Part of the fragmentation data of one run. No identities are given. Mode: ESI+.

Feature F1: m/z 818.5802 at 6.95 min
ions = {184.074: 47, 633.581: 1000, 677.551: 828, 760.586: 356, 818.581: 907}

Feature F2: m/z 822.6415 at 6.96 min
ions = {184.073: 40, 264.268: 92, 612.578: 42, 624.571: 326, 642.581: 389, 681.572: 112, 804.636: 1000, 822.632: 890}

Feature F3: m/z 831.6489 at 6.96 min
ions = {184.073: 539, 467.362: 69, 603.535: 1000, 633.641: 111, 646.589: 232, 651.630: 65, 651.658: 93, 669.660: 133, 744.552: 882, 813.671: 135}

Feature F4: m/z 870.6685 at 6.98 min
ions = {184.073: 135, 685.605: 127, 812.614: 1000, 870.657: 632}

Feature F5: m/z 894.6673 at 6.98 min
ions = {184.073: 85, 652.646: 46, 709.608: 588, 836.616: 1000}

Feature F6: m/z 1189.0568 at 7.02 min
ions = {289.153: 86, 937.104: 97, 1050.195: 92, 1087.671: 87, 1120.360: 362, 1120.695: 376, 1173.265: 106, 1177.720: 105, 1183.386: 1000, 1183.719: 965}

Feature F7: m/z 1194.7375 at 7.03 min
ions = {289.153: 102, 993.656: 93, 1050.199: 106, 1120.359: 292, 1120.705: 331, 1173.259: 126, 1183.390: 788, 1183.725: 1000, 1189.062: 109, 1189.392: 159}

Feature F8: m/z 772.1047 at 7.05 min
ions = {184.073: 780, 185.077: 112, 592.566: 383, 610.579: 624, 629.550: 141, 630.553: 1000, 631.557: 638}

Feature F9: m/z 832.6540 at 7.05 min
ions = {184.073: 146, 774.603: 1000, 832.656: 514}

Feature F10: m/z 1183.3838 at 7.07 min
ions = {289.152: 100, 937.106: 112, 1087.353: 99, 1087.672: 89, 1120.362: 312, 1120.697: 406, 1173.255: 109, 1177.715: 113, 1178.050: 115, 1183.384: 1000}

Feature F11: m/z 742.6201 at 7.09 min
ions = {250.254: 51, 264.269: 237, 544.545: 123, 562.555: 457, 580.570: 56, 601.525: 50, 627.530: 45, 724.609: 1000, 742.613: 709}

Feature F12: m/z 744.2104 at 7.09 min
ions = {184.073: 135, 603.535: 1000}

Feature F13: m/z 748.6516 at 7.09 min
ions = {184.073: 1000, 185.076: 415, 186.078: 182, 313.274: 277, 551.502: 327, 569.512: 93, 746.217: 58}

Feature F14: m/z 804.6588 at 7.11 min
ions = {184.073: 131, 746.606: 1000, 804.654: 292}

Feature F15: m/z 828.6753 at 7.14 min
ions = {184.073: 165, 264.270: 72, 630.614: 181, 648.632: 218, 666.634: 69, 770.602: 1000, 810.682: 484}

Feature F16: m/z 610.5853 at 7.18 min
ions = {252.268: 74, 264.268: 422, 282.280: 45, 562.557: 108, 574.556: 330, 575.497: 73, 592.566: 1000, 610.584: 490}

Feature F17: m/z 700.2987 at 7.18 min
ions = {264.277: 125, 309.241: 189, 311.258: 1000, 313.272: 318, 337.278: 217, 339.300: 142, 364.254: 117, 390.278: 203, 427.309: 127, 559.511: 692}

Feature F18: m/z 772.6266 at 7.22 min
ions = {184.073: 177, 264.270: 135, 562.557: 57, 574.556: 298, 576.570: 39, 592.567: 341, 610.576: 40, 631.556: 32, 754.620: 793, 772.623: 1000}

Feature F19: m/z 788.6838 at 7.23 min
ions = {125.000: 100, 184.073: 1000, 184.962: 47, 524.372: 59, 786.101: 161}

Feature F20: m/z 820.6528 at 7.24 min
ions = {184.073: 202, 635.590: 53, 679.568: 355, 762.602: 1000}

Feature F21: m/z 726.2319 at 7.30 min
ions = {337.266: 107, 337.282: 103, 339.291: 1000, 363.295: 65, 388.260: 377, 390.279: 255, 392.307: 75, 585.499: 69, 585.519: 289, 628.567: 95}

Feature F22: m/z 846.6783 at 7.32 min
ions = {184.073: 104, 788.616: 1000}

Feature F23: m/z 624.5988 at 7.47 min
ions = {59.063: 63, 250.253: 84, 252.272: 49, 264.266: 223, 576.576: 118, 588.577: 292, 589.532: 81, 606.581: 1000}

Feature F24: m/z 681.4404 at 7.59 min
ions = {440.206: 95, 495.265: 149, 496.269: 187, 551.327: 188, 552.331: 287, 607.390: 225, 608.393: 504, 663.454: 136, 664.456: 1000, 666.534: 112}

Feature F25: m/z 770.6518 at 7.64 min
ions = {264.268: 219, 572.573: 128, 590.583: 475, 608.603: 61, 752.640: 1000, 770.644: 719}

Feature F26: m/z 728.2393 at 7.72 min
ions = {339.289: 1000, 390.275: 453, 462.295: 63, 587.542: 316}

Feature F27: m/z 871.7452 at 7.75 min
ions = {184.073: 156, 813.684: 1000, 871.734: 156}

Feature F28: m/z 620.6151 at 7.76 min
ions = {252.268: 200, 264.269: 1000, 282.279: 123, 356.351: 55, 590.586: 271, 602.586: 888}

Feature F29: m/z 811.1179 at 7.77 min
ions = {184.072: 313, 264.267: 278, 629.600: 126, 630.616: 1000, 631.619: 321, 648.628: 747, 649.630: 373, 751.581: 209, 792.673: 375, 793.673: 254}

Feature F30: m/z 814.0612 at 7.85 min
ions = {184.073: 1000, 264.268: 49, 265.272: 52, 631.624: 41, 632.621: 54, 633.626: 112, 795.680: 443}

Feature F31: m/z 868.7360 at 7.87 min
ions = {59.063: 30, 264.268: 34, 612.604: 39, 630.618: 136, 648.628: 21, 792.672: 317, 810.681: 103, 868.735: 1000}

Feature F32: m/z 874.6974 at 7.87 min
ions = {184.073: 81, 689.643: 1000, 816.648: 708}

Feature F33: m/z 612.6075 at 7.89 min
ions = {264.268: 193, 313.273: 598, 339.290: 660, 577.519: 1000, 595.528: 99}

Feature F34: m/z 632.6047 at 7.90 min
ions = {253.275: 91, 264.270: 647, 265.272: 1000, 266.274: 357, 282.279: 114, 283.283: 180, 284.285: 76, 602.610: 75, 613.631: 86, 614.614: 638}

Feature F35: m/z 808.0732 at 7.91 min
ions = {262.257: 353, 390.279: 335, 419.352: 850, 616.612: 220, 628.610: 1000, 645.606: 116, 646.618: 576, 667.591: 233, 667.616: 168, 790.667: 161}

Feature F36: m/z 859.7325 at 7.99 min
ions = {184.073: 204, 801.682: 1000}

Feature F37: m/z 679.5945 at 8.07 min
ions = {59.063: 124, 379.278: 46, 380.287: 55, 381.299: 70, 382.297: 42, 407.318: 44, 408.328: 53, 574.492: 106, 661.630: 86, 679.587: 1000}

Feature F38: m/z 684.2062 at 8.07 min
ions = {207.032: 26, 221.086: 35, 267.001: 19, 281.050: 29, 341.020: 124, 355.073: 83, 400.982: 21, 429.089: 209, 445.111: 14, 684.201: 1000}

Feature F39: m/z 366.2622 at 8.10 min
ions = {88.113: 1000, 366.267: 247}

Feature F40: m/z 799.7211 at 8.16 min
ions = {264.269: 147, 265.272: 98, 601.612: 137, 618.618: 74, 619.623: 432, 637.628: 63, 781.675: 1000}

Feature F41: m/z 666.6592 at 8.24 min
ions = {252.268: 48, 264.268: 259, 342.308: 65, 343.313: 47, 364.294: 59, 618.619: 101, 630.618: 310, 631.555: 144, 648.629: 1000, 649.569: 104}

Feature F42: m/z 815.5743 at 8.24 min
ions = {125.000: 92, 184.072: 1000, 184.856: 74, 184.961: 65, 185.067: 43, 185.167: 71, 797.689: 393, 813.096: 202}

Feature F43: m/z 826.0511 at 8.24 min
ions = {262.254: 108, 263.256: 53, 627.625: 113, 645.639: 323, 646.641: 54, 664.669: 94, 807.691: 1000, 815.709: 96}

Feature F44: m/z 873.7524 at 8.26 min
ions = {184.073: 145, 688.628: 46, 815.700: 1000, 873.750: 208}

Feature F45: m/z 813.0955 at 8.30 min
ions = {252.269: 44, 264.269: 362, 282.280: 59, 614.624: 249, 616.640: 47, 632.634: 692, 633.640: 108, 650.645: 101, 794.687: 1000, 795.691: 255}

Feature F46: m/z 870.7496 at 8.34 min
ions = {59.063: 70, 125.000: 54, 184.073: 1000, 264.268: 85, 614.623: 79, 632.634: 301, 650.642: 52, 794.686: 694, 812.695: 215, 867.912: 153}

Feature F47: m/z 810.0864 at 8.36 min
ions = {264.268: 361, 392.289: 203, 419.351: 1000, 618.617: 171, 630.619: 967, 632.637: 346, 669.637: 269, 792.663: 211, 792.693: 180, 794.689: 272}

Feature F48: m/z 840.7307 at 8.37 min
ions = {264.269: 79, 265.273: 75, 642.655: 64, 657.640: 198, 658.650: 62, 659.652: 128, 660.655: 292, 678.671: 76, 781.625: 599, 822.710: 1000}

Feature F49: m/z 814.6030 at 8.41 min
ions = {184.074: 57, 264.269: 105, 265.272: 101, 616.629: 105, 632.632: 53, 633.636: 119, 634.643: 412, 652.657: 182, 796.693: 1000}

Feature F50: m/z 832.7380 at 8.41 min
ions = {184.074: 86, 650.642: 90, 651.648: 175, 652.649: 669, 668.656: 115, 669.658: 310, 670.661: 1000, 691.642: 81}

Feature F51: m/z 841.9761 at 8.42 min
ions = {184.073: 1000, 264.269: 45, 644.634: 156, 658.641: 88, 661.669: 199, 662.644: 195, 679.680: 236, 782.631: 250, 823.709: 162, 824.697: 578}

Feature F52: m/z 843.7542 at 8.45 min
ions = {184.073: 517, 264.269: 82, 265.271: 45, 633.639: 51, 644.631: 48, 645.637: 299, 662.639: 73, 663.648: 362, 681.665: 47, 825.701: 1000}

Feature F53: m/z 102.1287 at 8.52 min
ions = {58.069: 53, 60.048: 665, 60.084: 283, 84.083: 27, 102.128: 1000}

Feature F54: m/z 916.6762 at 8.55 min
ions = {184.074: 30, 733.606: 91, 857.599: 119, 858.694: 351, 916.677: 1000}

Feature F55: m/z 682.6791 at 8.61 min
ions = {59.063: 71, 496.268: 72, 497.274: 47, 497.294: 47, 552.328: 77, 553.337: 107, 609.398: 171, 609.420: 46, 664.661: 367, 665.458: 1000}

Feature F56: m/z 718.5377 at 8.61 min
ions = {282.280: 788, 308.293: 108, 313.274: 95, 339.290: 697, 439.502: 67, 577.513: 150, 603.534: 212, 683.594: 64, 700.527: 106, 718.544: 1000}

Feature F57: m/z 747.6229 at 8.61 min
ions = {59.063: 144, 184.073: 653, 185.075: 89, 309.304: 74, 354.407: 159, 355.405: 92, 355.424: 147, 606.557: 1000, 632.587: 93, 649.515: 94}

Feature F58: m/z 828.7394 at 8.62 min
ions = {184.074: 105, 264.267: 79, 438.501: 119, 630.620: 166, 648.645: 358, 666.669: 179, 687.629: 1000, 810.696: 713}

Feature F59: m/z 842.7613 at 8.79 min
ions = {184.073: 52, 264.269: 86, 265.272: 85, 644.660: 97, 661.673: 77, 662.669: 299, 701.647: 42, 824.721: 1000}

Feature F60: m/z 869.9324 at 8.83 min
ions = {184.072: 1000, 664.637: 179, 684.603: 199, 764.690: 329, 764.726: 168, 810.607: 441, 844.663: 215, 844.705: 168, 866.642: 275, 866.690: 282}

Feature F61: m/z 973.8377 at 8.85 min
ions = {184.075: 68, 872.714: 1000, 873.707: 185, 894.687: 41}

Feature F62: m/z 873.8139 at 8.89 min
ions = {125.000: 79, 184.073: 1000, 185.075: 367, 609.467: 53, 870.922: 228}

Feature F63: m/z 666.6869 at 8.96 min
ions = {59.064: 114, 452.508: 94, 551.507: 204, 579.618: 119, 579.636: 132, 591.415: 90, 647.468: 207, 648.634: 80, 649.540: 94, 666.683: 1000}

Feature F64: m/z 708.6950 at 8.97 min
ions = {59.063: 97, 263.234: 39, 407.316: 589, 409.332: 477, 411.349: 439, 435.352: 65, 603.535: 875, 650.651: 36, 663.459: 43, 708.698: 1000}

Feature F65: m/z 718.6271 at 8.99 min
ions = {184.072: 85, 282.276: 226, 339.290: 164, 361.271: 79, 397.366: 521, 577.521: 358, 603.534: 672, 683.602: 139, 701.599: 462, 718.621: 1000}

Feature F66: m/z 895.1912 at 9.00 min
ions = {146.982: 131, 689.637: 319, 690.649: 103, 711.626: 865, 712.627: 432, 835.617: 1000, 836.620: 757, 895.192: 459}

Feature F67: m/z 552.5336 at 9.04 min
ions = {264.265: 31, 284.295: 19, 285.302: 50, 286.298: 22, 314.302: 36, 394.407: 52, 422.396: 66, 440.409: 219, 534.528: 53, 552.535: 1000}

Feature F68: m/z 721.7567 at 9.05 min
ions = {59.062: 147, 88.114: 227, 397.274: 507, 420.358: 152, 580.529: 126, 606.557: 775, 634.648: 176, 686.620: 1000, 704.619: 224, 721.755: 564}

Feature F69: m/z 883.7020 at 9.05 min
ions = {184.072: 145, 711.627: 118, 742.672: 72, 835.617: 146, 872.708: 1000, 873.718: 108, 883.704: 968}

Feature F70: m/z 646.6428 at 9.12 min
ions = {250.258: 53, 252.268: 19, 262.261: 10, 264.269: 164, 278.285: 16, 282.281: 24, 368.425: 80, 616.640: 28, 628.642: 92, 646.647: 1000}

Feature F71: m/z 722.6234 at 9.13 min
ions = {59.063: 59, 421.331: 194, 423.349: 177, 425.361: 140, 603.534: 359, 607.556: 57, 663.459: 39, 687.620: 23, 705.506: 120, 722.626: 1000}

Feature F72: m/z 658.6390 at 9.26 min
ions = {360.352: 156, 640.628: 1000, 658.646: 298}

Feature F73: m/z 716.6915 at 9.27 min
ions = {59.063: 145, 339.295: 13, 575.535: 11, 601.495: 15, 601.526: 12, 681.640: 11, 699.570: 19, 699.600: 58, 714.411: 14, 716.689: 1000}

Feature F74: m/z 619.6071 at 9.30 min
ions = {99.115: 7, 109.103: 14, 280.263: 9, 337.286: 19, 340.388: 19, 340.401: 13, 341.401: 33, 525.890: 16, 606.677: 21, 619.616: 1000}

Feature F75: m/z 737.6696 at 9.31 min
ions = {102.128: 451, 435.345: 379, 437.360: 329, 438.369: 811, 440.389: 281, 466.399: 300, 550.491: 1000, 604.552: 558, 636.662: 911, 702.569: 640}

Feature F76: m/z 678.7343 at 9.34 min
ions = {264.268: 46, 328.320: 51, 361.355: 43, 395.350: 58, 591.624: 88, 642.655: 66, 643.638: 1000, 660.669: 197, 661.453: 95, 661.663: 48}

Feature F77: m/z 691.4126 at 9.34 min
ions = {301.141: 286, 413.266: 1000, 691.416: 284}

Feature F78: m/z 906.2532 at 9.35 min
ions = {221.087: 27, 281.053: 24, 341.020: 34, 355.069: 90, 429.089: 129, 503.107: 11, 717.679: 11, 900.740: 80, 902.721: 14, 906.257: 1000}

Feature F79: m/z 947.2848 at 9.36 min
ions = {59.060: 37, 184.069: 33, 719.652: 52, 888.730: 43, 894.676: 44, 896.553: 58, 900.746: 58, 923.749: 29, 924.732: 59, 947.295: 1000}

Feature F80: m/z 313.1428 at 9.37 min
ions = {59.061: 44, 91.055: 830, 149.023: 1000, 205.087: 268, 313.143: 410}

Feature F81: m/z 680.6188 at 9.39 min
ions = {439.203: 14, 495.265: 63, 551.327: 74, 607.392: 108, 662.678: 33, 663.453: 341, 680.621: 1000}

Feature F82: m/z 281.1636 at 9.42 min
ions = {149.023: 525, 150.027: 716, 151.029: 1000, 206.089: 76, 207.092: 171, 281.164: 204}

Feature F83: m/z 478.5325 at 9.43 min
ions = {88.114: 1000, 478.534: 926}

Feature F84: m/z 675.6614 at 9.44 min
ions = {360.351: 141, 640.628: 1000}

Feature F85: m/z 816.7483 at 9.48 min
ions = {184.073: 882, 185.075: 93, 425.402: 50, 426.464: 1000, 518.428: 57, 601.509: 42, 631.563: 80, 675.626: 66, 799.673: 101}

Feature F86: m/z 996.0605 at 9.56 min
ions = {264.267: 52, 480.550: 177, 577.574: 51, 977.857: 1000, 996.070: 152}

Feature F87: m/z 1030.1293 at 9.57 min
ions = {480.549: 1000, 612.592: 79, 1012.871: 190, 1030.130: 171}

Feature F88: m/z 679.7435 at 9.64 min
ions = {88.113: 108, 592.639: 1000, 679.744: 494}

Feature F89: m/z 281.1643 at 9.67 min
ions = {121.028: 47, 149.023: 567, 150.027: 858, 151.028: 1000, 206.090: 72, 207.091: 145, 281.165: 187}

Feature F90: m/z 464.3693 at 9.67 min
ions = {74.098: 1000, 88.114: 67, 149.020: 72, 223.063: 53, 292.296: 81, 326.988: 43, 340.395: 98, 341.012: 87, 405.099: 48, 408.404: 215}

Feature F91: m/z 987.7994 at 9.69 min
ions = {59.063: 19, 184.072: 21, 846.765: 12, 872.712: 46, 900.696: 28, 900.752: 229, 905.772: 13, 929.758: 39, 929.788: 55, 987.797: 1000}

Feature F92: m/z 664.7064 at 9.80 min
ions = {284.295: 71, 495.265: 118, 496.275: 242, 552.328: 283, 606.653: 563, 608.391: 391, 629.661: 84, 646.611: 164, 647.668: 99, 664.702: 1000}

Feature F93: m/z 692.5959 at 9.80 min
ions = {301.142: 317, 302.145: 232, 413.267: 735, 414.268: 1000, 415.321: 50, 455.354: 49, 577.521: 792, 634.677: 64, 675.571: 166, 692.594: 696}

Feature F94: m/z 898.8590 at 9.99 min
ions = {508.581: 1000, 599.502: 99, 600.507: 263, 601.511: 288, 881.751: 206}

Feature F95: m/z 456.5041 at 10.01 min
ions = {300.326: 275, 301.330: 1000, 302.333: 913, 456.507: 546}

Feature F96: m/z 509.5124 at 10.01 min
ions = {256.300: 304, 257.303: 273, 284.331: 303, 285.334: 337, 507.964: 1000}

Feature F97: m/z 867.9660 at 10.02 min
ions = {509.591: 225, 523.472: 1000, 563.793: 231, 565.803: 411, 595.466: 243, 612.888: 308, 623.502: 288, 684.582: 356, 808.579: 238, 851.690: 275}

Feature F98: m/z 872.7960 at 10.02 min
ions = {573.484: 481, 574.492: 776, 575.496: 971, 576.507: 501, 577.510: 541, 598.491: 384, 599.497: 580, 600.506: 413, 601.512: 530, 855.735: 1000}

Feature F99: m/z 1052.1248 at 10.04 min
ions = {264.268: 57, 508.581: 257, 632.636: 49, 633.635: 96, 1033.921: 1000, 1052.127: 251}

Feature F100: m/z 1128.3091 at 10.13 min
ions = {221.091: 24, 341.021: 21, 355.069: 78, 369.113: 16, 429.089: 61, 503.113: 19, 577.124: 18, 1109.947: 44, 1110.949: 26, 1128.311: 1000}

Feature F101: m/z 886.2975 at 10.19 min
ions = {573.485: 26, 575.502: 31, 580.830: 44, 581.834: 562, 582.837: 46, 599.500: 26, 601.515: 36, 613.890: 265, 886.297: 1000}

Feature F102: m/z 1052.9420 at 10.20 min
ions = {606.617: 36, 624.630: 89, 634.643: 248, 652.658: 529, 1034.922: 109, 1052.938: 1000}

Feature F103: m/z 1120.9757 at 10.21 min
ions = {658.646: 48, 676.659: 123, 694.671: 178, 1102.956: 1000}

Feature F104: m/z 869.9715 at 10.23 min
ions = {184.074: 830, 313.276: 257, 524.457: 623, 573.499: 1000, 574.496: 348, 575.516: 697, 591.682: 265, 683.609: 380, 685.579: 285, 782.539: 305}

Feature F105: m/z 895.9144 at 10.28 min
ions = {88.114: 304, 549.494: 186, 551.503: 1000, 592.832: 143, 623.496: 334, 623.521: 186, 827.710: 155, 836.574: 156, 836.625: 271, 879.768: 214}

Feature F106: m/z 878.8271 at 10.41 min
ions = {576.507: 286, 577.510: 634, 578.513: 1000, 579.524: 912, 580.529: 610, 581.528: 416, 603.526: 538, 604.528: 818, 605.535: 617, 861.777: 212}

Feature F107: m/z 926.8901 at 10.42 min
ions = {536.614: 497, 599.505: 237, 601.520: 855, 603.535: 142, 604.539: 48, 605.541: 45, 627.536: 1000, 629.551: 973, 891.778: 69, 909.794: 698}

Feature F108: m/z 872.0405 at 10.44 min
ions = {184.073: 1000, 573.476: 550, 575.504: 928, 593.652: 380, 599.502: 488, 599.522: 363, 601.524: 611, 687.616: 265, 687.641: 307, 855.755: 376}

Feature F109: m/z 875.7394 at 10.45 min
ions = {574.491: 114, 575.502: 732, 576.505: 1000, 577.517: 587, 578.520: 861, 601.518: 648, 602.521: 985, 603.535: 196, 604.536: 378, 858.762: 356}

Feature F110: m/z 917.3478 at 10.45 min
ions = {611.879: 111, 612.886: 844, 613.893: 571, 614.895: 72, 917.345: 1000}

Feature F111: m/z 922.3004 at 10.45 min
ions = {577.524: 7, 612.901: 6, 614.896: 11, 615.893: 19, 615.931: 5, 616.902: 26, 617.901: 33, 623.512: 6, 634.863: 8, 922.302: 1000}

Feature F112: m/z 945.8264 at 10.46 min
ions = {88.113: 1000, 89.072: 43, 89.116: 101, 663.432: 45, 844.663: 45, 879.730: 49}

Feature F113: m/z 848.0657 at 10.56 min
ions = {549.488: 356, 550.491: 289, 551.498: 237, 573.481: 177, 574.496: 258, 575.501: 1000, 576.510: 314, 577.511: 267, 662.604: 198, 760.811: 204}

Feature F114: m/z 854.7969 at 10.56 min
ions = {551.498: 15, 552.504: 49, 553.509: 110, 554.515: 132, 555.516: 70, 578.523: 91, 579.524: 223, 580.528: 314, 581.529: 239, 854.798: 1000}

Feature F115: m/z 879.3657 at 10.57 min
ions = {576.507: 41, 577.517: 287, 578.523: 809, 579.525: 1000, 580.529: 290, 603.534: 115, 604.538: 433, 605.541: 640, 606.546: 195, 861.780: 42}

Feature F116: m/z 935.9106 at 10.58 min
ions = {74.098: 92, 102.128: 1000, 103.130: 131, 339.291: 64, 577.523: 67, 588.547: 101, 653.536: 242, 828.674: 67, 900.843: 62, 932.822: 141}

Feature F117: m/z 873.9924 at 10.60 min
ions = {184.073: 1000, 574.486: 180, 575.505: 696, 576.504: 461, 577.518: 282, 600.514: 247, 601.521: 547, 602.515: 193, 689.650: 214, 856.741: 198}

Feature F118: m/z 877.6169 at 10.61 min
ions = {575.503: 309, 576.506: 446, 577.516: 861, 578.519: 1000, 579.533: 223, 580.535: 335, 603.532: 677, 604.536: 868, 606.551: 135, 860.778: 160}

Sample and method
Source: Mus musculus
Sample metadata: strain: C57BL/6; time: 24 weeks of age; treatment: high-fat diet plus streptozotocin; material: dorsal root ganglia
Title: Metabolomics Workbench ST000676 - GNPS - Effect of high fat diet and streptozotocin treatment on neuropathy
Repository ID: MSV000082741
